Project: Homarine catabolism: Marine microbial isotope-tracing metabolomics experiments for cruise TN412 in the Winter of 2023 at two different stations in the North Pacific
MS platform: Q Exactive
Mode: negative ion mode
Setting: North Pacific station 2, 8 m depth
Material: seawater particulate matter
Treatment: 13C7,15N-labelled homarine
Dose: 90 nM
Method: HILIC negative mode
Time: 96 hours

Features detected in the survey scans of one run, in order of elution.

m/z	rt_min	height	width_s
187.073	14.54	6.0e4	5
144.019	14.54	5.4e4	24
167.057	14.54	5.2e4	15
187.098	14.54	5.2e4	6
164.065	14.54	5.1e4	12
218.068	14.54	5.0e4	4
126.018	14.54	4.6e4	7
186.067	14.54	4.6e4	15
240.089	14.54	4.5e4	6
153.041	14.54	4.5e4	6
157.011	14.55	4.9e4	5
206.952	14.59	1.1e5	49
259.023	14.59	1.1e5	27
134.960	14.59	5.0e4	20
148.961	14.60	2.5e5	124
61.001	14.62	2.3e5	6
214.933	14.63	5.6e4	62
149.962	14.65	4.8e4	23
61.017	14.66	3.1e5	4
134.981	14.68	1.5e5	120
88.003	14.68	4.5e4	21
108.056	14.69	2.6e5	5
187.062	14.69	2.3e5	5
104.024	14.69	2.2e5	5
190.073	14.69	2.1e5	6
201.078	14.69	2.1e5	6
135.055	14.69	2.0e5	5
160.062	14.69	1.8e5	7
216.089	14.69	1.8e5	6
166.061	14.69	1.8e5	6
115.029	14.69	1.4e5	6
188.057	14.69	1.4e5	6
200.057	14.69	1.1e5	6
172.051	14.69	9.0e4	5
93.045	14.69	7.9e4	4
165.041	14.69	7.8e4	51
256.947	14.69	7.5e4	13
108.044	14.69	6.9e4	17
199.073	14.69	6.3e4	13
132.983	14.71	4.9e5	51
172.976	14.71	1.6e5	85
112.984	14.71	5.4e4	11
61.037	14.71	5.0e4	12
174.974	14.71	4.8e4	26
76.987	14.77	3.3e5	4
87.044	14.77	2.8e5	90
91.021	14.77	2.0e5	60
168.980	14.77	1.5e5	9
238.949	14.77	7.2e4	20
191.975	14.77	7.1e4	67
223.046	14.77	6.0e4	13
280.906	14.77	5.8e4	41
121.059	14.79	5.1e4	8
174.940	14.79	4.7e4	31
208.949	14.80	4.8e4	7
75.993	14.82	3.1e5	220
192.972	14.82	9.2e4	69
228.089	14.82	9.1e4	8
171.067	14.83	4.7e5	12
147.067	14.83	4.0e5	10
93.008	14.83	3.9e5	12
186.078	14.83	3.4e5	8
162.066	14.83	3.0e5	9
144.056	14.83	2.6e5	10
187.062	14.83	2.6e5	6
161.046	14.83	2.3e5	6
177.078	14.83	2.2e5	10
146.071	14.83	2.2e5	10
202.073	14.83	1.9e5	9
117.019	14.83	1.5e5	18
203.093	14.83	1.2e5	6
196.062	14.83	8.6e4	8
205.073	14.83	8.1e4	8
180.077	14.83	7.8e4	8
143.035	14.83	7.0e4	8
226.074	14.83	6.7e4	5
162.030	14.83	6.6e4	8
217.073	14.83	6.5e4	6
239.105	14.83	5.9e4	8
255.100	14.83	5.8e4	6
177.041	14.83	5.6e4	6
242.105	14.83	5.0e4	5
203.057	14.83	4.8e4	6
137.054	14.83	4.6e4	8
163.062	14.88	5.1e5	10
66.008	14.88	5.0e5	14
159.067	14.88	4.4e5	12
123.055	14.88	4.1e5	10
110.035	14.88	4.0e5	10
124.051	14.88	3.8e5	13
108.019	14.88	3.1e5	6
149.046	14.88	2.4e5	10
200.986	14.88	9.4e4	9
176.932	14.88	8.8e4	4
137.035	14.90	1.7e5	11
61.017	14.96	2.7e5	9
232.874	14.97	5.1e5	17
226.916	14.97	3.4e5	12
158.007	14.97	3.3e5	8
87.044	14.99	3.8e5	9
